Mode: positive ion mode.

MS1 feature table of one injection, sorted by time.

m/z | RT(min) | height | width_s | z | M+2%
566.243 | 3.36 | 1.1e4 | 2 | 2 | -
365.180 | 3.36 | 1.1e4 | 2 | 3 | -
680.359 | 3.36 | 1.1e4 | 2 | 1 | -
569.254 | 3.36 | 7.9e3 | 2 | 2 | -
678.846 | 3.36 | 7.9e3 | 2 | 2 | -
558.258 | 3.36 | 6.9e3 | 1 | 2 | -
351.853 | 3.36 | 3.6e3 | 2 | 3 | -
952.970 | 3.36 | 3.5e3 | 4 | - | -
608.731 | 3.36 | 3.4e3 | 2 | - | -
650.819 | 3.36 | 6.7e3 | 2 | - | -
383.153 | 3.36 | 5.7e3 | 2 | 3 | -
940.180 | 3.36 | 5.0e3 | 6 | 3 | -
703.267 | 3.36 | 4.3e3 | 2 | - | -
690.619 | 3.36 | 4.0e3 | 2 | - | -
527.701 | 3.36 | 3.8e3 | 2 | - | -
527.959 | 3.36 | 3.7e3 | 2 | - | -
735.037 | 3.36 | 3.4e3 | 3 | - | -
650.571 | 3.37 | 6.4e3 | 2 | - | -
679.961 | 3.37 | 6.0e3 | 2 | - | -
939.956 | 3.37 | 5.8e3 | 3 | - | -
566.971 | 3.37 | 5.2e3 | 2 | - | -
566.465 | 3.37 | 4.4e3 | 2 | - | -
942.388 | 3.37 | 8.7e3 | 2 | 2 | -
679.760 | 3.37 | 5.6e3 | 2 | - | -
641.584 | 3.37 | 5.0e3 | 2 | 3 | -
566.806 | 3.38 | 8.6e3 | 2 | - | -
126.991 | 3.38 | 4.9e3 | 3 | - | -
257.135 | 3.38 | 4.6e3 | 4 | - | -
341.131 | 3.38 | 3.5e3 | 2 | - | -
256.951 | 3.38 | 3.2e3 | 3 | - | -
530.323 | 3.38 | 3.4e3 | 2 | - | -
566.303 | 3.39 | 7.5e3 | 2 | 1 | -
274.198 | 3.39 | 3.5e3 | 3 | - | -
819.938 | 3.39 | 3.3e3 | 2 | - | -
356.670 | 3.39 | 3.1e3 | 2 | - | -
998.684 | 3.39 | 6.0e3 | 4 | - | -
674.383 | 3.39 | 5.9e3 | 2 | 2 | -
655.954 | 3.39 | 3.6e3 | 3 | - | -
819.693 | 3.39 | 3.0e3 | 2 | - | -
410.209 | 3.40 | 4.9e3 | 2 | - | -
672.407 | 3.40 | 4.0e3 | 3 | 2 | -
255.010 | 3.40 | 3.8e3 | 4 | - | -
317.189 | 3.40 | 3.6e3 | 2 | - | -
906.457 | 3.40 | 3.3e3 | 2 | 2 | -
991.316 | 3.41 | 3.4e3 | 2 | - | -
634.818 | 3.42 | 4.2e3 | 3 | 2 | -
654.346 | 3.42 | 1.3e4 | 2 | - | -
388.190 | 3.42 | 9.5e3 | 2 | - | -
654.542 | 3.42 | 9.0e3 | 2 | - | -
545.290 | 3.42 | 8.4e3 | 2 | 3 | -
545.118 | 3.42 | 5.1e3 | 2 | 3 | -
817.423 | 3.42 | 5.0e3 | 3 | 2 | -
654.744 | 3.42 | 4.9e3 | 2 | - | -
694.424 | 3.42 | 4.1e3 | 3 | 2 | -
696.893 | 3.42 | 3.8e3 | 3 | 2 | -
203.063 | 3.43 | 1.6e4 | 3 | 1 | -
654.143 | 3.43 | 1.2e4 | 2 | - | -
653.944 | 3.43 | 7.1e3 | 3 | 1 | -
126.989 | 3.43 | 5.3e3 | 1 | - | -
388.699 | 3.43 | 4.3e3 | 3 | - | -
842.599 | 3.43 | 1.3e4 | 2 | - | -
805.389 | 3.43 | 1.3e4 | 2 | - | -
805.181 | 3.43 | 1.1e4 | 3 | - | -
805.793 | 3.43 | 7.4e3 | 3 | - | -
804.987 | 3.43 | 5.4e3 | 2 | 1 | -
939.951 | 3.43 | 3.2e3 | 3 | - | -
595.615 | 3.44 | 1.1e4 | 3 | 3 | -
842.802 | 3.44 | 1.0e4 | 2 | - | -
842.397 | 3.44 | 9.8e3 | 2 | 1 | -
447.216 | 3.44 | 8.1e3 | 2 | - | -
446.966 | 3.44 | 8.0e3 | 2 | 2 | -
842.997 | 3.44 | 7.0e3 | 2 | - | -
582.965 | 3.44 | 5.5e3 | 2 | 3 | -
843.207 | 3.44 | 4.2e3 | 3 | - | -
608.599 | 3.44 | 3.5e3 | 2 | - | -
707.953 | 3.44 | 1.6e4 | 2 | 3 | -
805.782 | 3.44 | 5.7e3 | 3 | - | -
695.300 | 3.44 | 4.7e3 | 2 | 1 | -
842.194 | 3.44 | 4.6e3 | 2 | - | -
716.432 | 3.44 | 4.6e3 | 3 | 2 | -
557.955 | 3.44 | 4.2e3 | 2 | - | -
540.955 | 3.44 | 4.0e3 | 3 | - | -
590.286 | 3.44 | 4.0e3 | 3 | 3 | -
720.599 | 3.44 | 3.9e3 | 2 | 3 | -
638.362 | 3.44 | 3.6e3 | 2 | - | -
540.704 | 3.44 | 3.5e3 | 1 | - | -
702.630 | 3.44 | 3.2e3 | 2 | - | -
718.904 | 3.45 | 3.6e3 | 3 | 2 | -
282.907 | 3.45 | 3.4e3 | 3 | - | -
413.693 | 3.46 | 1.7e4 | 2 | 2 | -
788.429 | 3.46 | 1.1e4 | 2 | 1 | -
394.720 | 3.46 | 5.0e3 | 2 | - | -
257.979 | 3.46 | 4.7e3 | 3 | - | -
615.701 | 3.46 | 3.4e3 | 2 | - | -
615.903 | 3.46 | 3.2e3 | 3 | - | -
126.990 | 3.47 | 5.2e3 | 2 | - | -
738.444 | 3.47 | 4.0e3 | 3 | 2 | -
256.954 | 3.47 | 3.6e3 | 5 | - | -
573.275 | 3.47 | 5.2e3 | 2 | 2 | -
395.174 | 3.47 | 4.5e3 | 1 | - | -
